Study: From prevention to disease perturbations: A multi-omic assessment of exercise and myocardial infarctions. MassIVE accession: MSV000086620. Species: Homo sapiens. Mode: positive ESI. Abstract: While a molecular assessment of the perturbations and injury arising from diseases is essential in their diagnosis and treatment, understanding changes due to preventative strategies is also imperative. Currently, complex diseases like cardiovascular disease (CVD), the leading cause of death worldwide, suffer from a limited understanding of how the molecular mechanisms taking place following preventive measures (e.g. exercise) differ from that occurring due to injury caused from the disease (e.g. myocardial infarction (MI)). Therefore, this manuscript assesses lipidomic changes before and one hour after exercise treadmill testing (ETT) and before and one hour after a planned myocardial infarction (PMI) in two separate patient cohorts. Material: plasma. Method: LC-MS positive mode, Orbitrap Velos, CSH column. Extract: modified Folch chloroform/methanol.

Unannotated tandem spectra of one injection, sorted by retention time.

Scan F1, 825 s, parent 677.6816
- strong (over 30%): 338.341 339.347 340.344
- medium (10 to 30%): 184.010
- weak (up to 10%): 185.128 186.051 304.345 322.317 323.277 341.052 617.348 619.466 659.548

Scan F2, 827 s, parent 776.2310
- strong (over 30%): 184.073
- weak (up to 10%): 104.982 245.182 259.314 338.100 398.754 440.706 496.751 557.408 716.396

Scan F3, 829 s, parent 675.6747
- strong (over 30%): 184.073
- medium (10 to 30%): 185.077 186.078 338.341
- weak (up to 10%): 95.084 107.010 111.116 123.117 128.108 135.117 149.133 212.203 303.305 321.316 455.282 465.473 585.827

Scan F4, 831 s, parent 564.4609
- strong (over 30%): 270.249
- medium (10 to 30%): 508.380 546.405
- weak (up to 10%): 221.092 265.139 288.347 321.159

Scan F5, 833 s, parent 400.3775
- strong (over 30%): 129.071 298.308
- weak (up to 10%): 298.939 300.168

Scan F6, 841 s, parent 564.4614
- strong (over 30%): 270.273 508.359
- medium (10 to 30%): 507.448 546.415
- weak (up to 10%): 221.173 237.125 265.119 270.875 288.244 450.289 476.135 509.197 536.440 547.330

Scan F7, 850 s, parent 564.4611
- strong (over 30%): 270.280 508.424
- medium (10 to 30%): 507.614 546.503
- weak (up to 10%): 221.116 237.126 265.135 271.006 288.356 450.420 509.075 536.473 547.466

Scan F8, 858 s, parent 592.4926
- strong (over 30%): 298.352 574.476
- medium (10 to 30%): 321.207
- weak (up to 10%): 265.206 299.284 316.312 575.415

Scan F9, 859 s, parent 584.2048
- strong (over 30%): 535.172
- medium (10 to 30%): 237.080 239.064 534.328
- weak (up to 10%): 238.042 311.125 312.131 313.179 371.148 372.096 373.092 533.330 567.448

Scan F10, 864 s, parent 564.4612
- strong (over 30%): 270.249 508.422
- medium (10 to 30%): 265.153 546.462
- weak (up to 10%): 221.127 237.208 270.979 288.289 321.195 382.245 507.491 536.438

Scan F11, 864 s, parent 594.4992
- strong (over 30%): 298.311 299.314 594.500
- medium (10 to 30%): 321.207 322.210 575.487
- weak (up to 10%): 300.317 323.213 576.491

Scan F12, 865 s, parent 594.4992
- strong (over 30%): 298.356 299.321 575.530
- medium (10 to 30%): 300.323 321.222 322.230 576.502

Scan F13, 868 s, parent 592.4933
- strong (over 30%): 298.274 574.455
- medium (10 to 30%): 321.163
- weak (up to 10%): 265.100 299.357 382.298 575.480

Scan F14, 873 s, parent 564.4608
- strong (over 30%): 270.286 564.468
- medium (10 to 30%): 265.096 508.385 546.467
- weak (up to 10%): 221.068 288.306 321.252 507.521 545.504 547.368

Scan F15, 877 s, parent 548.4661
- strong (over 30%): 270.286
- medium (10 to 30%): 219.178
- weak (up to 10%): 288.235 305.179 492.371 530.335

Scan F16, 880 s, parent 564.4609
- strong (over 30%): 270.264 508.350
- medium (10 to 30%): 265.172 507.422 546.390
- weak (up to 10%): 221.084 237.148 270.882 288.254 338.161 382.232 450.303 509.086 536.425

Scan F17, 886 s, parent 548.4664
- strong (over 30%): 270.268
- medium (10 to 30%): 219.158 492.401
- weak (up to 10%): 210.157 270.956 272.319 288.233 305.203 354.309 394.477 529.608 530.411 531.454

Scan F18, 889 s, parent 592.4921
- strong (over 30%): 298.339 574.503
- medium (10 to 30%): 321.245
- weak (up to 10%): 265.222 299.284 382.263 575.489

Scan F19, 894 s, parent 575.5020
- strong (over 30%): 263.225 319.250 575.506
- medium (10 to 30%): 239.203 245.232 321.208 501.480
- weak (up to 10%): 121.072 123.154 135.079 137.108 149.115 161.127 163.110 175.127 177.145 189.203 221.271 301.248 313.269 519.548 557.508

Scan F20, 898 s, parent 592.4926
- strong (over 30%): 298.304 574.505
- medium (10 to 30%): 321.217
- weak (up to 10%): 265.143 299.330 316.376 322.292 382.233 536.464 575.519

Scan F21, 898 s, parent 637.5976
- strong (over 30%): 210.185 227.212
- medium (10 to 30%): 530.491 547.519
- weak (up to 10%): 107.901 133.085 173.177 220.785 242.209 274.077 357.124 533.525 581.242

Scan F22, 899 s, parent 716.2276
- strong (over 30%): 237.079 281.051 341.017 355.070
- medium (10 to 30%): 223.064 266.999 285.009 299.062 359.028 429.088
- weak (up to 10%): 147.066 149.045 163.060 184.073 207.033 221.084 225.043 297.082 311.099 371.100 400.985 415.035

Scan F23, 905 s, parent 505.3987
- strong (over 30%): 487.525 488.316 496.891
- medium (10 to 30%): 248.302 273.705 281.150 282.083 307.263 360.302 385.731 393.127 417.278 420.022 421.164 445.264 448.352 497.566
- weak (up to 10%): 357.090 368.426 370.844 407.380 489.130

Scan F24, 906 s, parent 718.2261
- strong (over 30%): 429.027 431.028 447.059 669.075 683.123
- medium (10 to 30%): 355.121 356.975 371.039 372.032 373.012 430.018 445.131 446.096 653.047 668.127
- weak (up to 10%): 223.061 281.034 297.129 356.112 521.238 658.430 700.657

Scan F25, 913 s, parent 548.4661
- strong (over 30%): 270.305
- medium (10 to 30%): 219.203 305.192
- weak (up to 10%): 270.933 492.431 530.507

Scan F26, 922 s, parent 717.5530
- strong (over 30%): 184.015
- medium (10 to 30%): 593.422 699.532
- weak (up to 10%): 657.350

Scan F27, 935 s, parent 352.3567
- strong (over 30%): 335.264
- weak (up to 10%): 171.141 172.212 173.140 218.213 226.178 307.269 317.323

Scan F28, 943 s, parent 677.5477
- strong (over 30%): 184.073
- medium (10 to 30%): 185.077 186.078
- weak (up to 10%): 125.000

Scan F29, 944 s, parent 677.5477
- strong (over 30%): 184.085
- medium (10 to 30%): 185.045 658.596
- weak (up to 10%): 186.031 659.578

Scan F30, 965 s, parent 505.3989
- strong (over 30%): 487.565 496.838
- medium (10 to 30%): 355.847 417.143 444.186 486.750 488.715
- weak (up to 10%): 174.197 246.845 282.286 333.264 342.120 361.285 362.330 435.288 446.334 456.805 461.129 465.355 473.380 474.878 497.493

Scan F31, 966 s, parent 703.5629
- strong (over 30%): 184.047
- medium (10 to 30%): 184.972 684.551
- weak (up to 10%): 185.992 685.534

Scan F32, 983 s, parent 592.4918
- strong (over 30%): 298.319 592.491
- medium (10 to 30%): 536.453 574.487
- weak (up to 10%): 221.077 265.115 299.296 316.346 321.156 535.581 575.479

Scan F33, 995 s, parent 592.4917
- strong (over 30%): 298.293 536.418
- medium (10 to 30%): 535.632 574.424
- weak (up to 10%): 221.093 237.128 265.126 316.320 478.405 537.367 564.484 575.420

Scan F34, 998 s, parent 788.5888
- strong (over 30%): 184.030 730.544 771.676
- medium (10 to 30%): 502.252 524.302 605.489 647.613 729.441 752.496
- weak (up to 10%): 397.323 450.280 526.443 575.607 577.549 603.586 626.507 674.541 728.466 732.326 754.537 756.283 770.630

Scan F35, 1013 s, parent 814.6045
- strong (over 30%): 184.073 631.465
- medium (10 to 30%): 146.981
- weak (up to 10%): 99.874 136.147 136.152 137.936 142.975 163.174 165.897 208.213 320.978 431.371 501.948 524.059 609.490 610.994 624.658 755.465 770.226 786.084

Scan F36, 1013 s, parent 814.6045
- strong (over 30%): 755.471 756.581
- weak (up to 10%): 184.090 572.487 603.629 631.540 778.432 782.661 796.661

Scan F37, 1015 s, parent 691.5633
- strong (over 30%): 184.073
- medium (10 to 30%): 185.077 186.078
- weak (up to 10%): 125.000

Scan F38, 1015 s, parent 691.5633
- strong (over 30%): 184.050
- medium (10 to 30%): 185.015 672.567
- weak (up to 10%): 186.020 673.595

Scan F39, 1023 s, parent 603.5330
- strong (over 30%): 263.234 319.253 603.527
- medium (10 to 30%): 245.171 267.260 529.477
- weak (up to 10%): 133.056 135.119 137.067 147.087 151.147 161.120 163.145 175.142 177.218 189.138 191.245 235.231 249.187 301.314 341.264 547.568

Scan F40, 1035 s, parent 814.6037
- strong (over 30%): 183.985 629.572 631.409 673.564 755.469 756.547 782.615 796.541
- medium (10 to 30%): 476.387 528.386 628.532 674.444 685.426 716.670 778.474 797.539
- weak (up to 10%): 479.283 502.372 503.366 627.518 754.428 771.632

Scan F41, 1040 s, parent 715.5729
- strong (over 30%): 184.054
- medium (10 to 30%): 574.503 697.565
- weak (up to 10%): 573.578

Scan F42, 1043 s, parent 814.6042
- strong (over 30%): 184.073 502.329
- medium (10 to 30%): 503.331 524.315
- weak (up to 10%): 124.999 140.860 154.822 155.860 202.814 231.007 267.757 340.369 390.824 504.536 530.775 538.857 572.592 631.531 673.509 762.647 772.136 804.806

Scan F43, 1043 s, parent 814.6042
- strong (over 30%): 673.661 755.438
- medium (10 to 30%): 502.433 503.416 544.338 629.678 631.440 672.880 674.639 756.643
- weak (up to 10%): 184.068 504.396 526.504 628.777 644.432 663.304 686.061 779.653 782.659 784.449 796.130 796.784

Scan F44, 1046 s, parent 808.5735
- strong (over 30%): 184.029
- medium (10 to 30%): 185.012 748.586 749.518
- weak (up to 10%): 186.088 522.426 523.395 623.612 624.530 625.484 747.519

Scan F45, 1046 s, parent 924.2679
- strong (over 30%): 146.982 355.070 621.485 745.478 804.550
- medium (10 to 30%): 281.050 283.019 300.013 341.017 599.504
- weak (up to 10%): 184.074 266.999 285.009 296.099 302.010 359.030 429.092 502.318 524.312 529.537 622.491 725.283

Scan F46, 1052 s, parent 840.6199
- strong (over 30%): 184.073
- medium (10 to 30%): 146.982 657.481
- weak (up to 10%): 104.107 105.064 116.852 124.999 132.116 151.021 220.032 225.924 227.201 369.179 468.553 483.044 502.330 519.717 528.352 536.873 781.493

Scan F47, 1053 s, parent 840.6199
- strong (over 30%): 780.711 781.469 782.607 808.618
- medium (10 to 30%): 655.512 657.519 755.509 804.512
- weak (up to 10%): 184.119 502.342 504.343 528.229 546.339 556.339 560.191 627.598 629.517 778.644 779.548 805.536 822.574 823.617

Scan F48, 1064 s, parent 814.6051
- strong (over 30%): 184.059 673.473 755.424 756.582
- medium (10 to 30%): 500.313 629.495 631.527 686.298 778.593 779.557 796.544
- weak (up to 10%): 478.366 479.717 501.277 630.275 662.091 662.921 674.941 687.021 754.456 766.664 771.564

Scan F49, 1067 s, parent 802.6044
- strong (over 30%): 146.982 184.073 619.464
- medium (10 to 30%): 185.077 597.486
- weak (up to 10%): 98.984 125.000 136.937 186.078 309.126 311.258 313.276 444.219 445.221 464.305 502.330 528.352 618.520 683.448 686.933 743.435 743.544

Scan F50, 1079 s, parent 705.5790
- strong (over 30%): 184.055
- medium (10 to 30%): 185.056 686.561
- weak (up to 10%): 186.029 687.613

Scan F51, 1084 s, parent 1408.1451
- strong (over 30%): 703.762 704.619 886.802 887.719
- medium (10 to 30%): 705.561 888.660
- weak (up to 10%): 367.170 685.630 686.646 706.523 717.656 718.653 807.782 889.627

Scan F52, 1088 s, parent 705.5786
- strong (over 30%): 184.044
- medium (10 to 30%): 185.005 686.529
- weak (up to 10%): 186.033 687.538

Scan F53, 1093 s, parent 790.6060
- strong (over 30%): 184.037 610.597 732.573
- medium (10 to 30%): 649.475
- weak (up to 10%): 262.299 476.320 478.258 504.280 524.364 526.312 598.722 612.694 628.620 662.160 666.594 731.447 772.568 773.499

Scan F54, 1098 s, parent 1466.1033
- strong (over 30%): 732.793 733.622
- medium (10 to 30%): 734.532 746.658 747.622
- weak (up to 10%): 748.618 818.692 915.646 916.645 917.672 1406.084 1407.051

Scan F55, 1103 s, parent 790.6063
- strong (over 30%): 184.054 732.591
- medium (10 to 30%): 649.608
- weak (up to 10%): 504.361 506.471 524.399 526.298 610.679 612.751 628.647 662.133 662.973 663.654 731.645 733.304 760.182 760.798

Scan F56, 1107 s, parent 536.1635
- strong (over 30%): 149.045 281.051 299.062
- medium (10 to 30%): 147.066 221.084 326.966 341.018 344.976 415.037
- weak (up to 10%): 167.055 207.032 223.064 225.043 239.095 355.070 359.028 399.006

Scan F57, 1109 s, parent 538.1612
- strong (over 30%): 147.065 149.045 281.051 282.051 283.048 299.061 301.059 417.034
- medium (10 to 30%): 151.041 221.084 223.065 300.062 328.963 341.017 343.015 346.974 415.035 416.036
- weak (up to 10%): 149.062 326.964 344.976 361.025

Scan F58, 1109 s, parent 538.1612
- strong (over 30%): 505.068 521.079
- medium (10 to 30%): 283.022 520.101
- weak (up to 10%): 281.042 282.056 299.047 301.000 504.140 521.730

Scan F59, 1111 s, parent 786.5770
- strong (over 30%): 184.073 185.077 186.077
- medium (10 to 30%): 187.081
- weak (up to 10%): 120.966 124.999 127.004 164.008 188.082 645.484

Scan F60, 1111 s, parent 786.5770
- strong (over 30%): 184.048 185.020 186.017
- medium (10 to 30%): 187.017 645.455 743.521
- weak (up to 10%): 188.049 498.482 500.337 529.454 663.589
